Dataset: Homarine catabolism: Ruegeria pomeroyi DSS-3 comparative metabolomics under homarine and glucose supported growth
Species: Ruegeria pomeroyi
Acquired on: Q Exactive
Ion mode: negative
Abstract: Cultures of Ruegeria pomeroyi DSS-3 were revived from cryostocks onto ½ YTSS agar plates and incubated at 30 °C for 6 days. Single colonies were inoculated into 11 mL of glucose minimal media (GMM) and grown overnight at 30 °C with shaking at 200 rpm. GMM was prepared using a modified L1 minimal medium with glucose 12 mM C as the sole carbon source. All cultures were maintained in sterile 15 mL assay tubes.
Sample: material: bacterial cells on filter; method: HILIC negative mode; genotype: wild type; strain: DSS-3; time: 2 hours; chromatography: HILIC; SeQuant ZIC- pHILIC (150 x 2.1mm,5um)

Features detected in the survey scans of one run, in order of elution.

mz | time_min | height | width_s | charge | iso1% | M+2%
216.9213 | 12.98 | 3.7e4 | 7 | - | - | -
88.0391 | 12.99 | 3.6e4 | 13 | - | - | -
96.9588 | 13.01 | 1.2e5 | 46 | - | - | -
61.0190 | 13.01 | 5.0e4 | 7 | - | - | -
84.9894 | 13.03 | 5.0e4 | 47 | - | - | -
482.1019 | 13.04 | 9.2e4 | 13 | - | - | -
234.9213 | 13.04 | 5.3e4 | 36 | - | - | -
123.0188 | 13.06 | 5.6e4 | 45 | - | - | -
164.0820 | 13.06 | 5.4e4 | 8 | - | - | -
150.0299 | 13.06 | 5.1e4 | 16 | - | - | -
152.9853 | 13.08 | 1.9e5 | 9 | - | - | -
191.0932 | 13.08 | 4.8e4 | 7 | - | - | -
78.9176 | 13.08 | 4.0e4 | 4 | - | - | -
61.0167 | 13.09 | 9.3e4 | 16 | - | - | -
166.0613 | 13.11 | 5.2e4 | 14 | - | - | -
226.8474 | 13.13 | 3.6e4 | 14 | - | - | -
110.0236 | 13.13 | 3.4e4 | 7 | - | - | -
92.0322 | 13.16 | 3.8e4 | 10 | - | - | -
262.9068 | 13.17 | 5.3e4 | 12 | - | - | -
179.0566 | 13.17 | 4.1e4 | 8 | - | - | -
246.9297 | 13.19 | 7.0e4 | 25 | - | - | -
135.0553 | 13.19 | 4.3e4 | 9 | - | - | -
382.5502 | 13.19 | 3.7e4 | 9 | - | - | -
136.0505 | 13.21 | 3.1e5 | 14 | - | - | -
163.0616 | 13.21 | 2.9e5 | 13 | - | - | -
121.0508 | 13.21 | 2.7e5 | 16 | - | - | -
122.0348 | 13.21 | 2.6e5 | 9 | - | - | -
66.0085 | 13.21 | 2.6e5 | 5 | - | - | -
131.0353 | 13.21 | 2.6e5 | 10 | - | - | -
120.0556 | 13.21 | 2.5e5 | 17 | - | - | -
171.0667 | 13.21 | 2.2e5 | 9 | - | - | -
133.0509 | 13.21 | 2.2e5 | 9 | - | - | -
150.0663 | 13.21 | 2.0e5 | 28 | - | - | -
95.0238 | 13.21 | 2.0e5 | 5 | - | - | -
175.0617 | 13.21 | 1.6e5 | 12 | - | - | -
108.0191 | 13.21 | 1.4e5 | 9 | - | - | -
149.0458 | 13.21 | 1.4e5 | 12 | - | - | -
125.0345 | 13.21 | 1.3e5 | 5 | - | - | -
162.0664 | 13.21 | 1.3e5 | 18 | - | - | -
97.0394 | 13.21 | 1.3e5 | 53 | - | - | -
198.0778 | 13.21 | 9.9e4 | 11 | - | - | -
160.0506 | 13.21 | 8.2e4 | 11 | - | - | -
161.0459 | 13.21 | 8.0e4 | 8 | - | - | -
152.0456 | 13.21 | 8.0e4 | 11 | - | - | -
216.0885 | 13.21 | 7.9e4 | 5 | - | - | -
90.0085 | 13.21 | 7.7e4 | 18 | - | - | -
164.0456 | 13.21 | 7.6e4 | 32 | - | - | -
165.0773 | 13.21 | 6.8e4 | 8 | - | - | -
116.0242 | 13.21 | 6.6e4 | 11 | - | - | -
76.9868 | 13.21 | 6.3e4 | 13 | - | - | -
94.0285 | 13.21 | 6.3e4 | 32 | - | - | -
119.0238 | 13.21 | 6.0e4 | 15 | - | - | -
140.0455 | 13.21 | 5.3e4 | 9 | - | - | -
191.0932 | 13.21 | 4.8e4 | 6 | - | - | -
203.0933 | 13.21 | 4.7e4 | 11 | - | - | -
98.0347 | 13.21 | 4.6e4 | 7 | - | - | -
214.0813 | 13.23 | 8.9e4 | 13 | - | - | -
95.9749 | 13.23 | 4.3e4 | 17 | - | - | -
239.1399 | 13.24 | 4.7e4 | 10 | - | - | -
127.0502 | 13.24 | 4.0e4 | 14 | - | - | -
139.9745 | 13.24 | 3.9e4 | 17 | - | - | -
101.0344 | 13.24 | 3.5e4 | 40 | - | - | -
116.9584 | 13.26 | 3.8e4 | 7 | - | - | -
61.0163 | 13.29 | 6.0e4 | 11 | - | - | -
221.1543 | 13.29 | 4.6e4 | 16 | - | - | -
100.9843 | 13.31 | 1.8e5 | 141 | - | - | -
80.0105 | 13.31 | 8.3e4 | 73 | - | - | -
294.9036 | 13.31 | 5.4e4 | 42 | - | - | -
71.0126 | 13.31 | 5.4e4 | 9 | - | - | -
216.9213 | 13.31 | 5.0e4 | 17 | - | - | -
129.0294 | 13.31 | 4.8e4 | 46 | - | - | -
364.0818 | 13.31 | 3.5e4 | 8 | - | - | -
166.9565 | 13.32 | 7.8e4 | 53 | - | - | -
144.9744 | 13.32 | 6.2e4 | 62 | - | - | -
226.8450 | 13.32 | 5.0e4 | 35 | - | - | -
283.6296 | 13.32 | 3.6e4 | 49 | - | - | -
188.9386 | 13.34 | 1.0e5 | 50 | - | - | -
61.0035 | 13.34 | 5.2e4 | 15 | - | - | -
61.0098 | 13.34 | 4.8e4 | 10 | - | - | -
322.8862 | 13.34 | 4.1e4 | 20 | - | - | -
66.0085 | 13.36 | 1.3e5 | 14 | - | - | -
108.0554 | 13.36 | 7.5e4 | 12 | - | - | -
157.0112 | 13.36 | 6.3e4 | 44 | - | - | -
112.0140 | 13.36 | 6.1e4 | 41 | - | - | -
210.0589 | 13.37 | 1.3e5 | 20 | - | - | -
93.0194 | 13.37 | 4.6e4 | 12 | - | - | -
148.9609 | 13.37 | 3.6e4 | 5 | - | - | -
61.0165 | 13.39 | 1.6e5 | 9 | - | - | -
140.9645 | 13.39 | 8.8e4 | 67 | - | - | -
129.0546 | 13.39 | 5.3e4 | 21 | - | - | -
228.0695 | 13.39 | 4.8e4 | 17 | - | - | -
74.9925 | 13.41 | 1.8e5 | 82 | - | - | -
162.0664 | 13.41 | 1.2e5 | 12 | - | - | -
90.0085 | 13.41 | 1.0e5 | 7 | - | - | -
172.0621 | 13.41 | 9.5e4 | 5 | - | - | -
184.0621 | 13.41 | 5.5e4 | 21 | - | - | -
164.0820 | 13.41 | 5.3e4 | 6 | - | - | -
61.0083 | 13.41 | 4.4e4 | 18 | - | - | -
180.9573 | 13.42 | 1.2e5 | 45 | - | - | -
108.0191 | 13.42 | 1.1e5 | 12 | - | - | -
110.0428 | 13.42 | 6.1e4 | 48 | - | - | -
61.0267 | 13.42 | 5.5e4 | 37 | - | - | -
139.0503 | 13.42 | 5.3e4 | 14 | - | - | -
283.6374 | 13.42 | 5.1e4 | 43 | - | - | -
108.0384 | 13.42 | 5.0e4 | 19 | - | - | -
165.0772 | 13.42 | 4.3e4 | 34 | - | - | -
65.9973 | 13.44 | 1.8e5 | 14 | - | - | -
111.0551 | 13.44 | 1.3e5 | 10 | - | - | -
122.9664 | 13.44 | 1.2e5 | 53 | - | - | -
228.9314 | 13.44 | 1.1e5 | 61 | - | - | -
161.0458 | 13.44 | 6.4e4 | 38 | - | - | -
100.0028 | 13.44 | 5.1e4 | 21 | - | - | -
89.0132 | 13.44 | 4.6e4 | 22 | - | - | -
162.9591 | 13.46 | 1.6e5 | 59 | - | - | -
204.9126 | 13.46 | 7.1e4 | 23 | - | - | -
166.0612 | 13.46 | 4.3e4 | 20 | - | - | -
117.9275 | 13.46 | 3.8e4 | 22 | - | - | -
134.0713 | 13.47 | 8.5e4 | 7 | - | - | -
69.0081 | 13.47 | 6.7e4 | 9 | - | - | -
133.0589 | 13.47 | 4.7e4 | 23 | - | - | -
82.9597 | 13.47 | 4.6e4 | 19 | - | - | -
222.9145 | 13.50 | 6.8e4 | 32 | - | - | -
92.0323 | 13.52 | 4.4e4 | 6 | - | - | -
61.0114 | 13.52 | 4.2e4 | 17 | - | - | -
189.0400 | 13.54 | 4.2e4 | 5 | - | - | -
178.9332 | 13.54 | 3.9e4 | 6 | - | - | -
156.9427 | 13.55 | 1.3e5 | 122 | - | - | -
426.0224 | 13.55 | 4.1e4 | 7 | - | - | -
183.0669 | 13.55 | 3.4e4 | 8 | - | - | -
389.0181 | 13.57 | 6.0e4 | 11 | - | - | -
117.0909 | 13.59 | 5.3e4 | 35 | - | - | -
183.0136 | 13.59 | 3.6e4 | 12 | - | - | -
200.9857 | 13.60 | 9.2e4 | 9 | - | - | -
61.0264 | 13.60 | 5.2e4 | 21 | - | - | -
156.0557 | 13.60 | 3.5e4 | 7 | - | - | -
138.0662 | 13.62 | 1.3e5 | 15 | - | - | -
113.0345 | 13.62 | 7.1e4 | 109 | - | - | -
187.0617 | 13.62 | 5.8e4 | 11 | - | - | -
76.9868 | 13.62 | 5.5e4 | 6 | - | - | -
98.0347 | 13.62 | 4.4e4 | 13 | - | - | -
121.0433 | 13.62 | 3.6e4 | 7 | - | - | -
275.0886 | 13.64 | 1.1e5 | 9 | - | - | -
189.0774 | 13.64 | 9.0e4 | 12 | - | - | -
111.0188 | 13.64 | 7.6e4 | 31 | - | - | -
173.0823 | 13.64 | 7.1e4 | 7 | - | - | -
133.0396 | 13.64 | 6.4e4 | 21 | - | - | -
216.0886 | 13.64 | 6.2e4 | 24 | - | - | -
190.0727 | 13.64 | 5.7e4 | 41 | - | - | -
135.0553 | 13.64 | 5.6e4 | 17 | - | - | -
150.0298 | 13.64 | 5.1e4 | 11 | - | - | -
134.0461 | 13.64 | 5.1e4 | 21 | - | - | -
161.0824 | 13.64 | 4.7e4 | 14 | - | - | -
110.0236 | 13.64 | 4.2e4 | 10 | - | - | -
131.0353 | 13.65 | 2.3e5 | 13 | - | - | -
136.0505 | 13.65 | 2.2e5 | 25 | - | - | -
148.0506 | 13.65 | 2.1e5 | 16 | - | - | -
118.0398 | 13.65 | 1.7e5 | 14 | - | - | -
133.0508 | 13.65 | 1.6e5 | 24 | - | - | -
107.0239 | 13.65 | 1.2e5 | 12 | - | - | -
96.0554 | 13.65 | 8.2e4 | 9 | - | - | -
137.0345 | 13.65 | 7.9e4 | 50 | - | - | -
90.0085 | 13.65 | 7.2e4 | 13 | - | - | -
202.0727 | 13.65 | 6.7e4 | 26 | - | - | -
116.0242 | 13.65 | 5.1e4 | 10 | - | - | -
135.0666 | 13.65 | 5.1e4 | 23 | - | - | -
200.0935 | 13.65 | 4.3e4 | 8 | - | - | -
164.0820 | 13.65 | 4.2e4 | 16 | - | - | -
191.0932 | 13.65 | 3.8e4 | 14 | - | - | -
225.0890 | 13.65 | 3.7e4 | 11 | - | - | -
188.0571 | 13.65 | 3.4e4 | 8 | - | - | -
259.0223 | 13.67 | 2.2e5 | 12 | - | - | -
119.0238 | 13.67 | 6.1e4 | 18 | - | - | -
69.0081 | 13.67 | 5.3e4 | 11 | - | - | -
210.0780 | 13.67 | 4.6e4 | 21 | - | - | -
203.0934 | 13.67 | 4.0e4 | 6 | - | - | -
71.0125 | 13.67 | 3.5e4 | 8 | - | - | -
61.0364 | 13.69 | 7.8e4 | 9 | - | - | -
194.9052 | 13.70 | 1.4e5 | 104 | - | - | -
61.0169 | 13.72 | 7.6e4 | 9 | - | - | -
244.9056 | 13.72 | 3.9e4 | 14 | - | - | -
313.9311 | 13.74 | 5.0e4 | 31 | - | - | -
139.9744 | 13.74 | 3.4e4 | 10 | - | - | -
239.1397 | 13.74 | 3.4e4 | 33 | - | - | -
426.0221 | 13.75 | 4.7e4 | 13 | - | - | -
134.9595 | 13.75 | 3.5e4 | 10 | - | - | -
168.9626 | 13.80 | 1.7e5 | 13 | - | - | -
527.9577 | 13.80 | 9.8e4 | 20 | - | - | -
263.4752 | 13.80 | 5.9e4 | 16 | - | - | -
171.1382 | 13.80 | 5.0e4 | 6 | - | - | -
174.0666 | 13.80 | 4.2e4 | 10 | - | - | -
402.9944 | 13.82 | 3.5e4 | 10 | - | - | -
505.9881 | 13.83 | 8.7e4 | 19 | - | - | -
132.0291 | 13.83 | 4.0e4 | 18 | - | - | -
82.0479 | 13.83 | 3.5e4 | 13 | - | - | -
742.0685 | 13.87 | 4.7e4 | 14 | - | - | -
61.0015 | 13.88 | 1.2e5 | 8 | - | - | -
121.0395 | 13.88 | 1.2e5 | 10 | - | - | -
119.0239 | 13.88 | 5.8e4 | 15 | - | - | -
123.0187 | 13.88 | 4.9e4 | 10 | - | - | -
110.0235 | 13.88 | 4.9e4 | 6 | - | - | -
224.9057 | 13.88 | 4.6e4 | 8 | - | - | -
94.0285 | 13.88 | 4.3e4 | 11 | - | - | -
158.9336 | 13.90 | 9.7e4 | 12 | - | - | -
260.8732 | 13.92 | 5.5e4 | 8 | - | - | -
78.9176 | 13.92 | 4.0e4 | 19 | - | - | -
90.0085 | 13.93 | 9.3e4 | 9 | - | - | -
203.0557 | 13.93 | 4.5e4 | 4 | - | - | -
184.9849 | 13.95 | 1.5e5 | 8 | - | - | -
149.0082 | 13.95 | 1.3e5 | 13 | - | - | -
162.0664 | 13.95 | 1.2e5 | 9 | - | - | -
336.8589 | 13.95 | 1.2e5 | 11 | - | - | -
238.8911 | 13.95 | 6.9e4 | 10 | - | - | -
216.0885 | 13.95 | 5.2e4 | 8 | - | - | -
121.0433 | 13.95 | 4.6e4 | 18 | - | - | -
166.0611 | 13.95 | 4.4e4 | 13 | - | - | -
358.8404 | 13.95 | 3.7e4 | 4 | - | - | -
348.9025 | 13.97 | 8.0e4 | 5 | - | - | -
254.9113 | 13.97 | 6.4e4 | 4 | - | - | -
78.9578 | 13.98 | 9.1e4 | 24 | - | - | -
175.9362 | 13.98 | 8.9e4 | 9 | - | - | -
98.9654 | 13.98 | 5.4e4 | 9 | - | - | -
176.9326 | 14.00 | 9.7e4 | 9 | - | - | -
282.9531 | 14.00 | 8.2e4 | 7 | - | - | -
528.9509 | 14.00 | 6.8e4 | 7 | - | - | -
138.0298 | 14.00 | 4.8e4 | 8 | - | - | -
115.0752 | 14.02 | 1.8e5 | 111 | - | - | -
409.0009 | 14.02 | 1.1e5 | 9 | - | - | -
199.1698 | 14.02 | 5.6e4 | 8 | - | - | -
492.8796 | 14.03 | 8.0e4 | 8 | - | - | -
101.0595 | 14.05 | 1.5e5 | 127 | - | - | -
97.9787 | 14.06 | 1.3e5 | 6 | - | - | -
61.1153 | 14.08 | 2.6e5 | 6 | - | - | -
142.9721 | 14.08 | 2.5e5 | 9 | - | - | -
61.0164 | 14.08 | 1.8e5 | 11 | - | - | -
117.0181 | 14.08 | 1.2e5 | 6 | - | - | -
275.0885 | 14.10 | 1.9e5 | 10 | - | - | -
115.0388 | 14.10 | 1.2e5 | 6 | - | - | -
120.0555 | 14.11 | 3.3e5 | 14 | - | - | -
171.0666 | 14.11 | 3.3e5 | 6 | - | - | -
159.0667 | 14.11 | 2.5e5 | 8 | - | - | -
150.0663 | 14.11 | 2.4e5 | 7 | - | - | -
112.9980 | 14.11 | 1.3e5 | 9 | - | - | -
92.0242 | 14.13 | 3.1e5 | 10 | - | - | -
136.9390 | 14.13 | 2.4e5 | 6 | - | - | -
74.0235 | 14.13 | 1.9e5 | 6 | - | - | -
93.0334 | 14.14 | 2.5e5 | 20 | - | - | -
96.7117 | 14.14 | 2.1e5 | 5 | - | - | -
91.0208 | 14.14 | 2.0e5 | 11 | - | - | -
98.0235 | 14.16 | 2.5e5 | 49 | - | - | -
96.8698 | 14.16 | 2.3e5 | 10 | - | - | -
214.0808 | 14.16 | 2.0e5 | 7 | - | - | -
118.0398 | 14.17 | 3.3e5 | 7 | - | - | -
213.0724 | 14.17 | 3.1e5 | 7 | - | - | -
130.0399 | 14.17 | 2.9e5 | 11 | - | - | -
86.0235 | 14.17 | 2.7e5 | 30 | - | - | -
107.0238 | 14.17 | 2.6e5 | 9 | - | - | -
133.0508 | 14.17 | 2.4e5 | 9 | - | - | -
123.0552 | 14.17 | 2.3e5 | 19 | - | - | -
61.0169 | 14.17 | 2.0e5 | 18 | - | - | -
218.9046 | 14.17 | 1.8e5 | 8 | - | - | -
87.0439 | 14.17 | 1.8e5 | 19 | - | - | -
236.8833 | 14.19 | 2.8e5 | 16 | - | - | -
330.8419 | 14.21 | 2.3e5 | 13 | - | - | -
216.8964 | 14.21 | 2.1e5 | 8 | - | - | -
198.9183 | 14.21 | 1.9e5 | 10 | - | - | -
226.8437 | 14.22 | 2.7e5 | 13 | - | - | -
232.8832 | 14.24 | 2.2e5 | 11 | - | - | -
205.1591 | 14.25 | 1.7e5 | 20 | - | - | -
123.9684 | 14.25 | 1.5e5 | 10 | - | - | -
136.9390 | 14.27 | 1.8e5 | 9 | - | - | -
214.0803 | 14.29 | 1.9e5 | 10 | - | - | -
61.9980 | 14.29 | 1.8e5 | 28 | - | - | -
99.0188 | 14.30 | 1.4e5 | 8 | - | - | -
218.9047 | 14.30 | 1.2e5 | 7 | - | - | -
101.0232 | 14.32 | 1.8e5 | 10 | - | - | -
117.0181 | 14.32 | 1.7e5 | 17 | - | - | -
96.9835 | 14.32 | 9.8e4 | 8 | - | - | -
134.9149 | 14.34 | 9.1e4 | 5 | - | - | -
138.0662 | 14.35 | 1.5e5 | 7 | - | - | -
61.0161 | 14.37 | 2.0e5 | 6 | - | - | -
198.0779 | 14.37 | 9.7e4 | 13 | - | - | -
154.9646 | 14.39 | 2.2e5 | 9 | - | - | -
101.0595 | 14.39 | 1.3e5 | 28 | - | - | -
409.0010 | 14.39 | 1.3e5 | 11 | - | - | -
61.0167 | 14.40 | 1.3e5 | 6 | - | - | -
176.9326 | 14.42 | 1.2e5 | 8 | - | - | -
336.8587 | 14.42 | 1.1e5 | 10 | - | - | -
216.8965 | 14.42 | 7.1e4 | 9 | - | - | -
184.9849 | 14.42 | 5.7e4 | 11 | - | - | -
252.9145 | 14.44 | 2.2e5 | 7 | - | - | -
98.9478 | 14.44 | 1.6e5 | 177 | - | - | -
348.9025 | 14.44 | 6.8e4 | 4 | - | - | -
78.9578 | 14.45 | 3.3e5 | 8 | - | - | -
270.9253 | 14.45 | 3.1e5 | 6 | - | - | -
244.9522 | 14.45 | 2.4e5 | 4 | - | - | -
226.9413 | 14.45 | 5.8e4 | 4 | - | - | -
284.2675 | 14.45 | 5.5e4 | 101 | - | - | -
80.9156 | 14.45 | 4.6e4 | 48 | - | - | -
133.0131 | 14.49 | 1.6e5 | 20 | - | - | -
111.0076 | 14.49 | 1.1e5 | 13 | - | - | -
95.9749 | 14.49 | 5.7e4 | 17 | - | - | -
110.0429 | 14.49 | 5.2e4 | 11 | - | - | -
100.0028 | 14.49 | 4.2e4 | 7 | - | - | -
238.8910 | 14.50 | 8.5e4 | 17 | - | - | -
260.8733 | 14.52 | 5.2e4 | 22 | - | - | -
237.1242 | 14.54 | 9.5e4 | 63 | - | - | -
146.0449 | 14.54 | 8.6e4 | 17 | - | - | -
358.8404 | 14.54 | 4.2e4 | 10 | - | - | -
274.8969 | 14.54 | 3.4e4 | 18 | - | - | -
158.9336 | 14.55 | 9.1e4 | 59 | - | - | -
190.0728 | 14.55 | 7.1e4 | 29 | - | - | -
72.9918 | 14.55 | 4.9e4 | 11 | - | - | -
164.0820 | 14.55 | 4.6e4 | 29 | - | - | -
183.0668 | 14.55 | 4.3e4 | 16 | - | - | -
204.0885 | 14.55 | 4.3e4 | 14 | - | - | -
238.8786 | 14.55 | 3.5e4 | 21 | - | - | -
96.9762 | 14.59 | 2.3e5 | 37 | - | - | -
151.0615 | 14.59 | 4.2e4 | 28 | - | - | -
128.0091 | 14.59 | 3.6e4 | 21 | - | - | -
94.0034 | 14.59 | 3.5e4 | 7 | - | - | -
162.0777 | 14.62 | 4.5e4 | 17 | - | - | -
78.9656 | 14.65 | 4.8e4 | 76 | - | - | -
119.0603 | 14.65 | 4.6e4 | 21 | - | - | -
61.0265 | 14.65 | 4.5e4 | 36 | - | - | -
131.0353 | 14.67 | 2.1e5 | 17 | - | - | -
192.9097 | 14.67 | 5.4e4 | 29 | - | - | -
158.0463 | 14.67 | 4.2e4 | 13 | - | - | -
196.0621 | 14.67 | 3.7e4 | 5 | - | - | -
189.0398 | 14.69 | 1.1e5 | 12 | - | - | -
61.0160 | 14.70 | 6.1e4 | 5 | - | - | -
129.0182 | 14.70 | 5.1e4 | 12 | - | - | -
148.0506 | 14.72 | 3.0e5 | 18 | - | - | -
61.0012 | 14.72 | 1.7e5 | 16 | - | - | -
140.0455 | 14.72 | 8.1e4 | 11 | - | - | -
110.0429 | 14.72 | 6.4e4 | 8 | - | - | -
138.0298 | 14.72 | 6.4e4 | 7 | - | - | -
139.0502 | 14.72 | 6.0e4 | 29 | - | - | -
123.0188 | 14.72 | 5.8e4 | 10 | - | - | -
117.0909 | 14.72 | 5.4e4 | 159 | - | - | -
84.0191 | 14.72 | 4.9e4 | 9 | - | - | -
150.0299 | 14.72 | 4.5e4 | 15 | - | - | -
146.0542 | 14.72 | 4.4e4 | 8 | - | - | -
110.0236 | 14.72 | 4.3e4 | 22 | - | - | -
236.9116 | 14.72 | 4.0e4 | 31 | - | - | -
98.0347 | 14.72 | 3.9e4 | 16 | - | - | -
151.0504 | 14.72 | 3.7e4 | 11 | - | - | -
135.0665 | 14.74 | 4.2e4 | 9 | - | - | -
123.9009 | 14.74 | 3.8e4 | 7 | - | - | -
112.0392 | 14.74 | 3.7e4 | 9 | - | - | -
61.0164 | 14.75 | 8.2e4 | 15 | - | - | -
61.0257 | 14.75 | 5.0e4 | 19 | - | - | -
221.1543 | 14.77 | 3.5e4 | 15 | - | - | -
224.9059 | 14.80 | 5.4e4 | 69 | - | - | -
314.8890 | 14.80 | 3.5e4 | 9 | - | - | -
235.9532 | 14.82 | 5.2e4 | 39 | - | - | -
155.9460 | 14.84 | 5.7e4 | 58 | - | - | -
175.0241 | 14.87 | 2.8e5 | 10 | - | - | -
272.8833 | 14.87 | 7.3e4 | 20 | - | - | -
132.0290 | 14.89 | 3.6e4 | 13 | - | - | -
226.8407 | 14.90 | 4.5e4 | 26 | - | - | -
71.0125 | 14.90 | 4.1e4 | 31 | - | - | -
214.0811 | 14.94 | 9.6e4 | 20 | - | - | -
209.0086 | 14.94 | 5.1e4 | 12 | - | - | -
144.9744 | 14.94 | 4.9e4 | 130 | - | - | -
143.0704 | 14.94 | 3.7e4 | 7 | - | - | -
101.0595 | 14.95 | 1.5e5 | 136 | - | - | -
239.1399 | 14.95 | 3.6e4 | 30 | - | - | -
98.9654 | 14.95 | 3.6e4 | 12 | - | - | -
61.0168 | 14.97 | 1.0e5 | 17 | - | - | -
242.8727 | 14.97 | 7.6e4 | 26 | - | - | -
77.9683 | 14.99 | 5.4e4 | 10 | - | - | -
105.0446 | 15.00 | 2.6e5 | 8 | - | - | -
122.0348 | 15.00 | 2.1e5 | 15 | - | - | -
228.0886 | 15.00 | 4.4e4 | 25 | - | - | -
135.0665 | 15.00 | 4.4e4 | 19 | - | - | -
240.8705 | 15.02 | 1.5e5 | 26 | - | - | -
238.8698 | 15.02 | 1.3e5 | 25 | - | - | -
61.0139 | 15.02 | 6.0e4 | 31 | - | - | -
210.0780 | 15.02 | 5.1e4 | 25 | - | - | -
129.0546 | 15.02 | 4.9e4 | 24 | - | - | -
159.8930 | 15.02 | 4.0e4 | 26 | - | - | -
180.0771 | 15.02 | 3.9e4 | 7 | - | - | -
234.8718 | 15.04 | 9.4e4 | 25 | - | - | -
162.8925 | 15.04 | 6.5e4 | 20 | - | - | -
232.9243 | 15.05 | 1.3e5 | 79 | - | - | -
237.8710 | 15.05 | 1.1e5 | 24 | - | - | -
239.8710 | 15.05 | 7.8e4 | 26 | - | - | -
236.8702 | 15.05 | 7.6e4 | 23 | - | - | -
158.0462 | 15.05 | 5.6e4 | 17 | - | - | -
318.8480 | 15.05 | 4.0e4 | 10 | - | - | -
157.0111 | 15.05 | 4.0e4 | 35 | - | - | -
156.8939 | 15.07 | 4.1e4 | 19 | - | - | -
160.8918 | 15.08 | 4.5e4 | 22 | - | - | -
76.9901 | 15.08 | 4.3e4 | 14 | - | - | -
151.0503 | 15.10 | 4.6e4 | 17 | - | - | -
183.0669 | 15.10 | 4.0e4 | 16 | - | - | -
196.0621 | 15.10 | 4.0e4 | 13 | - | - | -
194.9393 | 15.13 | 7.9e4 | 17 | - | - | -
128.0091 | 15.13 | 3.9e4 | 10 | - | - | -
214.0813 | 15.15 | 9.7e4 | 17 | - | - | -
